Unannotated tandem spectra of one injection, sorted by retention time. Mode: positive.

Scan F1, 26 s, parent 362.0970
| m/z | rel. int. |
|---|---|
| 85.029 | 15 |
| 127.039 | 33 |
| 145.049 | 16 |
| 146.021 | 7 |
| 158.994 | 8 |
| 161.025 | 9 |
| 170.999 | 10 |
| 177.007 | 10 |
| 182.035 | 10 |
| 185.043 | 26 |
| 189.008 | 15 |
| 191.040 | 21 |
| 200.047 | 19 |
| 203.052 | 100 |
| 219.018 | 21 |
| 261.026 | 24 |
| 279.039 | 18 |
| 321.050 | 8 |

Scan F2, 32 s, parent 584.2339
| m/z | rel. int. |
|---|---|
| 103.055 | 1 |
| 107.049 | 2 |
| 120.081 | 66 |
| 121.083 | 5 |
| 131.048 | 2 |
| 149.060 | 6 |
| 166.034 | 1 |
| 166.086 | 100 |
| 167.090 | 12 |

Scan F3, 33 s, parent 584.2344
| m/z | rel. int. |
|---|---|
| 103.055 | 1 |
| 107.050 | 3 |
| 120.081 | 70 |
| 121.084 | 7 |
| 131.050 | 3 |
| 149.059 | 7 |
| 166.086 | 100 |
| 167.089 | 12 |
| 168.091 | 1 |

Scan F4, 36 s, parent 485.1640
| m/z | rel. int. |
|---|---|
| 166.086 | 4 |
| 323.112 | 11 |
| 485.163 | 100 |

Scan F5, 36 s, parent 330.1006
| m/z | rel. int. |
|---|---|
| 88.022 | 93 |
| 105.001 | 7 |
| 105.035 | 10 |
| 120.080 | 11 |
| 121.027 | 14 |
| 132.081 | 18 |
| 133.025 | 8 |
| 134.027 | 100 |
| 135.030 | 8 |
| 149.060 | 29 |
| 161.068 | 5 |
| 165.057 | 11 |
| 167.070 | 40 |
| 197.082 | 7 |
| 246.112 | 6 |
| 264.125 | 11 |
| 292.123 | 9 |
| 310.128 | 10 |

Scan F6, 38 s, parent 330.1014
| m/z | rel. int. |
|---|---|
| 86.992 | 9 |
| 88.022 | 100 |
| 103.054 | 5 |
| 105.034 | 11 |
| 120.080 | 7 |
| 121.028 | 17 |
| 121.064 | 7 |
| 133.027 | 6 |
| 134.028 | 100 |
| 135.031 | 5 |
| 137.062 | 5 |
| 149.059 | 34 |
| 165.056 | 9 |
| 167.069 | 32 |
| 168.073 | 6 |
| 169.050 | 9 |

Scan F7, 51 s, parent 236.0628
| m/z | rel. int. |
|---|---|
| 98.977 | 12 |
| 115.053 | 22 |
| 128.062 | 56 |
| 129.069 | 17 |
| 131.048 | 16 |
| 141.071 | 25 |
| 144.057 | 64 |
| 145.063 | 18 |
| 152.061 | 11 |
| 155.056 | 14 |
| 157.067 | 38 |
| 158.073 | 42 |
| 159.080 | 27 |
| 171.081 | 24 |
| 175.075 | 100 |
| 176.081 | 16 |
| 187.075 | 12 |
| 217.084 | 19 |

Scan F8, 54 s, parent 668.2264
| m/z | rel. int. |
|---|---|
| 115.041 | 4 |
| 133.049 | 3 |
| 176.034 | 15 |
| 185.039 | 3 |
| 188.067 | 4 |
| 236.062 | 14 |
| 245.065 | 5 |
| 317.087 | 5 |
| 339.078 | 5 |
| 383.111 | 6 |
| 386.125 | 3 |
| 407.131 | 3 |
| 452.144 | 30 |
| 471.118 | 17 |
| 472.119 | 4 |
| 540.003 | 4 |
| 622.031 | 100 |
| 623.029 | 13 |

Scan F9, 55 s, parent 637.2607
| m/z | rel. int. |
|---|---|
| 144.081 | 1 |
| 146.060 | 7 |
| 159.092 | 3 |
| 188.071 | 100 |
| 189.074 | 12 |
| 205.097 | 40 |
| 206.101 | 5 |

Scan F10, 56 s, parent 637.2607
| m/z | rel. int. |
|---|---|
| 132.081 | 1 |
| 144.081 | 2 |
| 146.060 | 7 |
| 159.092 | 2 |
| 188.071 | 100 |
| 189.074 | 13 |
| 190.077 | 1 |
| 205.097 | 35 |
| 206.100 | 4 |

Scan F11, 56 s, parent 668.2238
| m/z | rel. int. |
|---|---|
| 167.029 | 6 |
| 176.035 | 17 |
| 179.044 | 3 |
| 227.058 | 4 |
| 236.062 | 20 |
| 245.067 | 5 |
| 251.064 | 4 |
| 317.088 | 8 |
| 339.076 | 8 |
| 383.111 | 9 |
| 386.121 | 6 |
| 407.129 | 5 |
| 452.143 | 34 |
| 453.146 | 4 |
| 471.118 | 21 |
| 540.008 | 3 |
| 622.030 | 100 |
| 623.032 | 13 |

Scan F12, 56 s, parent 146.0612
| m/z | rel. int. |
|---|---|
| 89.041 | 3 |
| 91.055 | 71 |
| 95.049 | 3 |
| 115.055 | 100 |
| 116.060 | 23 |
| 117.069 | 42 |
| 118.063 | 13 |
| 119.069 | 4 |
| 143.074 | 9 |
| 144.057 | 4 |
| 144.080 | 12 |

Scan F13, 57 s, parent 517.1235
| m/z | rel. int. |
|---|---|
| 158.993 | 8 |
| 161.011 | 6 |
| 177.010 | 12 |
| 188.071 | 34 |
| 189.071 | 7 |
| 201.006 | 7 |
| 203.024 | 6 |
| 205.098 | 13 |
| 219.015 | 19 |
| 220.019 | 7 |
| 237.028 | 40 |
| 255.046 | 11 |
| 333.046 | 6 |
| 339.076 | 100 |
| 340.079 | 27 |
| 357.087 | 18 |
| 471.119 | 89 |
| 472.121 | 15 |

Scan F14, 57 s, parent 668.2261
| m/z | rel. int. |
|---|---|
| 133.050 | 5 |
| 167.029 | 6 |
| 176.034 | 17 |
| 179.047 | 4 |
| 227.057 | 5 |
| 236.063 | 19 |
| 245.064 | 6 |
| 317.088 | 7 |
| 339.076 | 10 |
| 383.109 | 7 |
| 386.125 | 5 |
| 452.143 | 34 |
| 453.144 | 5 |
| 471.119 | 21 |
| 472.126 | 4 |
| 540.004 | 4 |
| 622.028 | 100 |
| 623.029 | 11 |

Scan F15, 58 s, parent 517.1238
| m/z | rel. int. |
|---|---|
| 177.010 | 10 |
| 185.012 | 7 |
| 188.070 | 42 |
| 195.019 | 8 |
| 201.005 | 8 |
| 205.097 | 11 |
| 207.019 | 7 |
| 219.020 | 32 |
| 237.029 | 39 |
| 291.049 | 12 |
| 333.048 | 7 |
| 339.077 | 100 |
| 340.083 | 18 |
| 351.064 | 10 |
| 357.087 | 25 |
| 358.098 | 8 |
| 471.118 | 97 |
| 472.120 | 30 |

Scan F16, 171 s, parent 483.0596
| m/z | rel. int. |
|---|---|
| 159.046 | 3 |
| 191.040 | 3 |
| 207.037 | 3 |
| 225.042 | 4 |
| 235.029 | 3 |
| 242.995 | 11 |
| 243.990 | 2 |
| 251.021 | 2 |
| 253.039 | 10 |
| 260.970 | 3 |
| 261.007 | 38 |
| 262.010 | 7 |
| 279.017 | 100 |
| 280.021 | 15 |
| 297.029 | 32 |
| 298.029 | 5 |
| 465.048 | 5 |
| 483.055 | 6 |

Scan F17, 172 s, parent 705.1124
| m/z | rel. int. |
|---|---|
| 242.998 | 1 |
| 261.008 | 12 |
| 279.017 | 37 |
| 280.020 | 4 |
| 281.024 | 1 |
| 297.029 | 40 |
| 298.033 | 5 |
| 299.031 | 1 |
| 447.039 | 7 |
| 448.042 | 1 |
| 465.049 | 32 |
| 466.054 | 9 |
| 467.058 | 1 |
| 483.060 | 100 |
| 484.063 | 26 |
| 485.068 | 5 |

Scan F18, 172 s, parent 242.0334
| m/z | rel. int. |
|---|---|
| 103.055 | 13 |
| 131.050 | 33 |
| 132.054 | 2 |
| 159.044 | 100 |
| 160.047 | 15 |
| 189.022 | 2 |
| 191.033 | 2 |
| 205.019 | 2 |
| 207.034 | 9 |
| 217.020 | 3 |
| 223.017 | 2 |
| 225.042 | 8 |
| 233.013 | 3 |
| 235.028 | 3 |

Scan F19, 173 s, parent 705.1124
| m/z | rel. int. |
|---|---|
| 242.998 | 3 |
| 261.007 | 16 |
| 262.010 | 2 |
| 263.011 | 1 |
| 279.018 | 49 |
| 280.021 | 7 |
| 297.029 | 51 |
| 298.033 | 5 |
| 447.038 | 7 |
| 448.034 | 1 |
| 465.050 | 34 |
| 466.051 | 8 |
| 467.042 | 1 |
| 482.975 | 2 |
| 483.059 | 100 |
| 484.063 | 26 |
| 485.066 | 5 |
| 487.057 | 1 |

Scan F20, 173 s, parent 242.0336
| m/z | rel. int. |
|---|---|
| 103.054 | 11 |
| 131.050 | 21 |
| 132.054 | 3 |
| 159.044 | 100 |
| 160.047 | 11 |
| 189.019 | 5 |
| 191.037 | 3 |
| 205.020 | 2 |
| 207.033 | 6 |
| 223.028 | 4 |
| 225.042 | 7 |
| 235.031 | 5 |

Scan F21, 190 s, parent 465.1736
| m/z | rel. int. |
|---|---|
| 153.055 | 5 |
| 169.049 | 9 |
| 185.038 | 6 |
| 303.121 | 100 |
| 304.129 | 38 |
| 305.138 | 9 |
| 465.173 | 54 |

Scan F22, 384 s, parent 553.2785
| m/z | rel. int. |
|---|---|
| 95.088 | 6 |
| 97.102 | 7 |
| 98.984 | 13 |
| 121.100 | 8 |
| 135.117 | 11 |
| 137.134 | 5 |
| 149.131 | 5 |
| 155.010 | 100 |
| 219.210 | 15 |
| 237.221 | 16 |
| 311.257 | 40 |
| 312.264 | 6 |
| 317.067 | 6 |
| 391.222 | 5 |

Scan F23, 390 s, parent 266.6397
| m/z | rel. int. |
|---|---|
| 86.098 | 17 |
| 104.109 | 29 |
| 124.999 | 55 |
| 131.003 | 17 |
| 136.932 | 31 |
| 149.014 | 10 |
| 154.943 | 24 |
| 162.950 | 10 |
| 165.008 | 9 |
| 172.952 | 26 |
| 180.955 | 21 |
| 181.026 | 23 |
| 184.074 | 100 |
| 190.963 | 25 |
| 198.969 | 17 |
| 216.978 | 35 |
| 228.976 | 16 |
| 240.101 | 29 |

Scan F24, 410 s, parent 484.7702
| m/z | rel. int. |
|---|---|
| 104.107 | 37 |
| 167.045 | 23 |
| 184.074 | 100 |
| 240.097 | 47 |
| 250.111 | 22 |
| 271.141 | 20 |
| 280.146 | 44 |
| 289.155 | 42 |
| 296.053 | 16 |
| 319.196 | 20 |
| 337.205 | 63 |
| 338.210 | 16 |
| 355.217 | 12 |
| 473.198 | 25 |

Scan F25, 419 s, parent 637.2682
| m/z | rel. int. |
|---|---|
| 188.092 | 7 |
| 228.983 | 6 |
| 335.004 | 5 |
| 339.290 | 17 |
| 373.020 | 4 |
| 378.091 | 6 |
| 391.036 | 4 |
| 457.202 | 32 |
| 457.704 | 7 |
| 458.200 | 6 |
| 459.123 | 4 |
| 466.212 | 5 |
| 475.213 | 100 |
| 476.215 | 28 |
| 493.224 | 11 |
| 558.326 | 5 |
| 595.250 | 13 |
| 637.265 | 51 |

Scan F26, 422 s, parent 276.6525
| m/z | rel. int. |
|---|---|
| 104.108 | 72 |
| 112.992 | 28 |
| 125.001 | 21 |
| 136.932 | 28 |
| 149.015 | 16 |
| 154.942 | 14 |
| 167.087 | 19 |
| 178.081 | 19 |
| 180.956 | 33 |
| 184.075 | 100 |
| 190.962 | 26 |
| 195.080 | 20 |
| 198.969 | 23 |
| 214.948 | 14 |
| 216.979 | 45 |
| 228.982 | 16 |
| 254.994 | 19 |
| 258.043 | 14 |

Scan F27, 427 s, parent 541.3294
| m/z | rel. int. |
|---|---|
| 86.097 | 8 |
| 97.101 | 4 |
| 104.108 | 11 |
| 135.118 | 7 |
| 146.982 | 96 |
| 164.992 | 6 |
| 184.074 | 15 |
| 212.051 | 7 |
| 240.102 | 19 |
| 339.222 | 4 |
| 339.290 | 100 |
| 340.292 | 21 |
| 364.030 | 5 |
| 372.187 | 5 |
| 475.214 | 14 |
| 485.266 | 61 |
| 486.271 | 13 |
| 541.326 | 14 |

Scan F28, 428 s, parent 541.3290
| m/z | rel. int. |
|---|---|
| 86.096 | 4 |
| 104.106 | 11 |
| 146.981 | 97 |
| 147.989 | 5 |
| 149.131 | 4 |
| 184.075 | 11 |
| 240.099 | 12 |
| 265.252 | 5 |
| 339.220 | 4 |
| 339.290 | 100 |
| 340.288 | 12 |
| 361.276 | 5 |
| 372.187 | 3 |
| 475.214 | 10 |
| 485.264 | 67 |
| 486.260 | 7 |
| 504.276 | 3 |
| 541.328 | 8 |

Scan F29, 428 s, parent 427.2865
| m/z | rel. int. |
|---|---|
| 97.100 | 5 |
| 123.043 | 31 |
| 124.048 | 6 |
| 135.116 | 7 |
| 137.060 | 100 |
| 138.063 | 7 |
| 149.060 | 8 |
| 163.074 | 7 |
| 213.056 | 8 |
| 227.071 | 16 |
| 230.057 | 6 |
| 243.064 | 19 |
| 244.071 | 6 |
| 245.081 | 25 |
| 259.096 | 8 |
| 271.095 | 5 |
| 425.270 | 19 |
| 427.285 | 10 |

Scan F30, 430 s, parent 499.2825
| m/z | rel. int. |
|---|---|
| 104.107 | 19 |
| 120.966 | 9 |
| 184.073 | 96 |
| 185.077 | 11 |
| 195.002 | 11 |
| 308.943 | 11 |
| 313.275 | 9 |
| 339.221 | 9 |
| 339.290 | 43 |
| 441.238 | 10 |
| 457.206 | 10 |
| 459.248 | 96 |
| 460.253 | 14 |
| 475.213 | 100 |
| 476.216 | 23 |
| 493.228 | 7 |
| 496.338 | 15 |
| 497.343 | 8 |

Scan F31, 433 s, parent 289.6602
| m/z | rel. int. |
|---|---|
| 104.107 | 62 |
| 112.992 | 17 |
| 125.000 | 26 |
| 131.002 | 17 |
| 149.009 | 16 |
| 170.915 | 16 |
| 180.958 | 24 |
| 184.075 | 100 |
| 196.930 | 24 |
| 198.969 | 20 |
| 214.941 | 52 |
| 216.976 | 25 |
| 228.979 | 19 |
| 232.948 | 14 |
| 237.991 | 28 |
| 244.027 | 16 |
| 256.004 | 67 |
| 274.014 | 27 |

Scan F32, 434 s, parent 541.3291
| m/z | rel. int. |
|---|---|
| 86.097 | 6 |
| 104.107 | 51 |
| 146.982 | 18 |
| 184.074 | 6 |
| 240.100 | 4 |
| 339.223 | 3 |
| 339.289 | 24 |
| 340.294 | 5 |
| 441.239 | 3 |
| 475.216 | 7 |
| 485.264 | 100 |
| 486.267 | 18 |
| 504.280 | 3 |
| 504.345 | 12 |
| 505.348 | 3 |
| 511.791 | 5 |
| 512.293 | 3 |
| 541.329 | 9 |

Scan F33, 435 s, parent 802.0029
| m/z | rel. int. |
|---|---|
| 104.107 | 100 |
| 105.111 | 7 |
| 184.075 | 14 |
| 339.286 | 6 |
| 475.213 | 8 |
| 485.263 | 55 |
| 486.258 | 8 |
| 504.340 | 12 |
| 511.793 | 9 |
| 512.293 | 7 |
| 522.357 | 17 |
| 523.360 | 7 |
| 541.329 | 67 |
| 541.832 | 38 |
| 542.331 | 12 |
| 544.338 | 44 |
| 545.338 | 17 |
| 802.004 | 33 |

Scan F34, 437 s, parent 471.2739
| m/z | rel. int. |
|---|---|
| 121.102 | 2 |
| 127.038 | 14 |
| 137.059 | 100 |
| 138.064 | 11 |
| 139.039 | 8 |
| 151.076 | 2 |
| 153.018 | 46 |
| 154.022 | 4 |
| 155.027 | 2 |
| 163.041 | 3 |
| 163.076 | 27 |
| 177.090 | 25 |
| 178.093 | 4 |
| 191.106 | 5 |
| 327.229 | 3 |
| 345.243 | 20 |
| 346.245 | 5 |
| 471.272 | 2 |

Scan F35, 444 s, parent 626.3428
| m/z | rel. int. |
|---|---|
| 127.039 | 14 |
| 203.053 | 6 |
| 242.136 | 8 |
| 265.254 | 9 |
| 323.160 | 7 |
| 381.231 | 7 |
| 409.295 | 7 |
| 427.303 | 9 |
| 446.278 | 7 |
| 449.287 | 43 |
| 450.291 | 10 |
| 455.286 | 14 |
| 464.292 | 10 |
| 467.298 | 53 |
| 468.301 | 10 |
| 541.007 | 7 |
| 623.031 | 100 |
| 624.035 | 26 |

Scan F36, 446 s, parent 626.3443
| m/z | rel. int. |
|---|---|
| 127.038 | 5 |
| 203.052 | 4 |
| 265.253 | 3 |
| 427.307 | 4 |
| 449.286 | 18 |
| 450.293 | 5 |
| 455.285 | 2 |
| 467.299 | 23 |
| 468.301 | 3 |
| 476.995 | 3 |
| 478.994 | 2 |
| 541.012 | 7 |
| 542.017 | 2 |
| 559.020 | 4 |
| 622.029 | 6 |
| 623.033 | 100 |
| 623.321 | 3 |
| 624.034 | 23 |

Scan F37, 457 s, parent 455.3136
| m/z | rel. int. |
|---|---|
| 81.070 | 4 |
| 83.086 | 6 |
| 97.104 | 6 |
| 120.965 | 3 |
| 121.100 | 4 |
| 123.043 | 37 |
| 137.025 | 13 |
| 137.060 | 100 |
| 138.062 | 9 |
| 149.062 | 12 |
| 151.074 | 29 |
| 154.941 | 3 |
| 155.012 | 8 |
| 163.073 | 4 |
| 195.006 | 7 |
| 339.290 | 62 |
| 340.298 | 11 |
| 455.318 | 7 |

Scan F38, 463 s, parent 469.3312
| m/z | rel. int. |
|---|---|
| 123.046 | 1 |
| 125.061 | 1 |
| 137.060 | 100 |
| 138.063 | 11 |
| 149.059 | 1 |
| 151.041 | 9 |
| 151.074 | 15 |
| 152.078 | 2 |
| 163.076 | 4 |
| 177.092 | 3 |
| 191.107 | 2 |
| 465.240 | 2 |
| 466.535 | 7 |
| 467.537 | 2 |
| 469.333 | 9 |

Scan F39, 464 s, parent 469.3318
| m/z | rel. int. |
|---|---|
| 123.046 | 2 |
| 125.064 | 2 |
| 137.060 | 100 |
| 138.063 | 11 |
| 151.038 | 8 |
| 151.075 | 9 |
| 163.076 | 5 |
| 177.088 | 3 |
| 466.536 | 11 |
| 467.540 | 4 |
| 469.331 | 6 |

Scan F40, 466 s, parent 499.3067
| m/z | rel. int. |
|---|---|
| 127.038 | 23 |
| 137.059 | 100 |
| 138.061 | 10 |
| 139.036 | 6 |
| 147.082 | 4 |
| 151.070 | 4 |
| 153.019 | 46 |
| 154.022 | 4 |
| 161.089 | 3 |
| 163.074 | 37 |
| 164.079 | 5 |
| 177.093 | 45 |
| 178.093 | 4 |
| 184.073 | 3 |
| 355.265 | 11 |
| 373.272 | 51 |
| 374.276 | 16 |
| 497.357 | 4 |

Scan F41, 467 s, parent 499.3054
| m/z | rel. int. |
|---|---|
| 127.038 | 14 |
| 137.035 | 11 |
| 137.059 | 100 |
| 138.062 | 14 |
| 153.018 | 47 |
| 154.020 | 6 |
| 163.075 | 32 |
| 165.060 | 7 |
| 177.091 | 52 |
| 178.095 | 7 |
| 184.072 | 7 |
| 191.110 | 7 |
| 345.277 | 5 |
| 355.261 | 8 |
| 373.231 | 5 |
| 373.275 | 46 |
| 374.280 | 15 |

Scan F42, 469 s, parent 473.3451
| m/z | rel. int. |
|---|---|
| 127.040 | 16 |
| 137.060 | 100 |
| 138.066 | 8 |
| 139.036 | 8 |
| 151.077 | 8 |
| 153.019 | 74 |
| 163.077 | 41 |
| 164.077 | 7 |
| 172.951 | 5 |
| 177.092 | 35 |
| 178.091 | 8 |
| 191.108 | 7 |
| 327.237 | 6 |
| 339.290 | 5 |
| 345.242 | 39 |
| 346.243 | 6 |
| 449.195 | 5 |
| 473.343 | 43 |

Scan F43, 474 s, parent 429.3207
| m/z | rel. int. |
|---|---|
| 137.058 | 18 |
| 429.320 | 100 |

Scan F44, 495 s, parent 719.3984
| m/z | rel. int. |
|---|---|
| 121.064 | 2 |
| 184.074 | 3 |
| 265.007 | 1 |
| 317.089 | 1 |
| 368.173 | 1 |
| 390.301 | 1 |
| 483.269 | 1 |
| 577.518 | 2 |
| 716.373 | 1 |
| 716.889 | 1 |
| 719.398 | 100 |

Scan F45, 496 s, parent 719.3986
| m/z | rel. int. |
|---|---|
| 121.064 | 3 |
| 122.069 | 1 |
| 184.072 | 2 |
| 317.079 | 2 |
| 368.201 | 1 |
| 390.295 | 1 |
| 483.270 | 1 |
| 577.516 | 2 |
| 578.521 | 1 |
| 719.398 | 100 |

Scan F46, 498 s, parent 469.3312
| m/z | rel. int. |
|---|---|
| 123.043 | 4 |
| 125.060 | 4 |
| 137.060 | 100 |
| 138.039 | 4 |
| 138.062 | 5 |
| 151.075 | 10 |
| 466.535 | 59 |
| 467.542 | 31 |
| 469.328 | 15 |

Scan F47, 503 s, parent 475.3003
| m/z | rel. int. |
|---|---|
| 145.030 | 19 |
| 177.056 | 56 |
| 178.057 | 6 |
| 251.047 | 68 |
| 252.050 | 10 |
| 307.109 | 87 |
| 308.114 | 18 |
| 309.119 | 5 |
| 311.178 | 4 |
| 363.173 | 100 |
| 364.178 | 27 |
| 419.237 | 11 |

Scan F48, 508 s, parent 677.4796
| m/z | rel. int. |
|---|---|
| 184.075 | 9 |
| 349.230 | 4 |
| 349.273 | 53 |
| 350.261 | 23 |
| 350.757 | 9 |
| 351.283 | 5 |
| 353.264 | 15 |
| 616.396 | 5 |
| 675.395 | 11 |
| 677.480 | 100 |

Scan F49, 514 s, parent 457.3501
| m/z | rel. int. |
|---|---|
| 137.060 | 16 |
| 151.075 | 12 |
| 152.074 | 3 |
| 339.226 | 2 |
| 339.286 | 2 |
| 455.315 | 6 |
| 457.349 | 100 |

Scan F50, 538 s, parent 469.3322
| m/z | rel. int. |
|---|---|
| 137.061 | 20 |
| 138.062 | 3 |
| 151.076 | 11 |
| 153.095 | 3 |
| 163.074 | 2 |
| 165.091 | 15 |
| 166.096 | 2 |
| 177.090 | 3 |
| 242.287 | 3 |
| 466.536 | 100 |
| 467.540 | 47 |
| 469.329 | 6 |

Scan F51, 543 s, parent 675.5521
| m/z | rel. int. |
|---|---|
| 184.076 | 1 |
| 349.271 | 100 |
| 350.275 | 22 |
| 351.277 | 3 |
| 371.254 | 2 |
| 423.196 | 2 |
| 489.321 | 3 |
| 503.328 | 2 |
| 575.499 | 1 |
| 673.426 | 2 |

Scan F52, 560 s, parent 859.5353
| m/z | rel. int. |
|---|---|
| 95.086 | 3 |
| 109.100 | 4 |
| 125.001 | 2 |
| 184.073 | 100 |
| 185.077 | 6 |
| 245.230 | 2 |
| 262.047 | 3 |
| 263.237 | 8 |
| 283.019 | 8 |
| 337.273 | 6 |
| 599.502 | 92 |
| 600.507 | 42 |
| 601.517 | 17 |
| 602.519 | 5 |
| 804.538 | 2 |
| 856.676 | 15 |
| 857.517 | 2 |
| 857.678 | 9 |

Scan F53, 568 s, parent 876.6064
| m/z | rel. int. |
|---|---|
| 184.074 | 38 |
| 250.253 | 8 |
| 262.252 | 100 |
| 263.256 | 19 |
| 272.259 | 9 |
| 280.265 | 14 |
| 283.019 | 26 |
| 328.117 | 10 |
| 504.478 | 15 |
| 516.479 | 77 |
| 517.481 | 25 |
| 518.490 | 15 |
| 534.489 | 72 |
| 535.495 | 23 |
| 599.500 | 17 |
| 696.541 | 19 |
| 858.595 | 24 |
| 859.598 | 18 |

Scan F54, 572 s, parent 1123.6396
| m/z | rel. int. |
|---|---|
| 335.252 | 2 |
| 337.270 | 2 |
| 575.492 | 1 |
| 615.495 | 2 |
| 1123.638 | 100 |

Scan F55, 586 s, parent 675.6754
| m/z | rel. int. |
|---|---|
| 95.087 | 4 |
| 97.100 | 6 |
| 109.101 | 6 |
| 111.119 | 6 |
| 128.107 | 4 |
| 135.118 | 6 |
| 149.134 | 4 |
| 184.073 | 35 |
| 226.217 | 5 |
| 240.232 | 4 |
| 282.277 | 4 |
| 303.304 | 13 |
| 304.307 | 4 |
| 321.315 | 25 |
| 322.320 | 6 |
| 337.104 | 4 |
| 338.342 | 100 |
| 339.347 | 24 |

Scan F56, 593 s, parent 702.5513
| m/z | rel. int. |
|---|---|
| 135.116 | 4 |
| 184.073 | 100 |
| 185.073 | 5 |
| 258.244 | 6 |
| 264.268 | 5 |
| 268.262 | 6 |
| 272.262 | 5 |
| 282.277 | 16 |
| 283.286 | 4 |
| 504.477 | 6 |
| 522.488 | 97 |
| 523.491 | 29 |
| 524.492 | 5 |
| 540.498 | 23 |
| 541.503 | 9 |
| 563.500 | 13 |
| 601.517 | 5 |
| 699.467 | 3 |

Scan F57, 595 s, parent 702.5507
| m/z | rel. int. |
|---|---|
| 184.074 | 58 |
| 185.078 | 4 |
| 250.254 | 3 |
| 258.244 | 4 |
| 264.269 | 5 |
| 268.265 | 11 |
| 272.258 | 7 |
| 282.280 | 14 |
| 504.476 | 8 |
| 505.480 | 4 |
| 522.488 | 100 |
| 523.493 | 29 |
| 524.498 | 8 |
| 540.501 | 33 |
| 541.505 | 11 |
| 563.506 | 8 |
| 564.511 | 5 |
| 601.519 | 7 |

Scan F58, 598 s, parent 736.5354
| m/z | rel. int. |
|---|---|
| 108.086 | 1 |
| 117.090 | 1 |
| 137.108 | 1 |
| 175.136 | 1 |
| 184.074 | 1 |
| 282.281 | 1 |
| 306.280 | 1 |
| 482.314 | 1 |
| 554.515 | 1 |
| 572.530 | 1 |
| 575.500 | 1 |
| 601.526 | 1 |
| 734.025 | 1 |
| 736.534 | 100 |

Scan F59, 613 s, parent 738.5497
| m/z | rel. int. |
|---|---|
| 135.115 | 1 |
| 184.073 | 4 |
| 185.077 | 1 |
| 186.078 | 1 |
| 262.254 | 3 |
| 263.237 | 1 |
| 304.262 | 1 |
| 306.278 | 2 |
| 518.487 | 1 |
| 554.512 | 1 |
| 597.488 | 6 |
| 598.493 | 4 |
| 599.503 | 2 |
| 601.522 | 5 |
| 602.524 | 1 |
| 735.537 | 1 |
| 736.504 | 1 |
| 738.549 | 100 |

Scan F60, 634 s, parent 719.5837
| m/z | rel. int. |
|---|---|
| 135.117 | 3 |
| 264.242 | 3 |
| 266.283 | 11 |
| 272.260 | 9 |
| 284.296 | 17 |
| 520.507 | 5 |
| 521.516 | 3 |
| 538.521 | 75 |
| 539.523 | 26 |
| 540.527 | 4 |
| 556.529 | 20 |
| 557.532 | 5 |
| 573.491 | 9 |
| 574.494 | 27 |
| 575.496 | 100 |
| 576.501 | 20 |
| 577.517 | 16 |
| 578.526 | 5 |

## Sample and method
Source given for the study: food metagenome
Acquired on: maXis
Preparation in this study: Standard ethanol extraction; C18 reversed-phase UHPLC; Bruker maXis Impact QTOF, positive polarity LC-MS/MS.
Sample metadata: method: C18 RP-UHPLC, positive mode, maXis Impact; extract: ethanol
Study: GFOP - Food - Plate11 grain nut
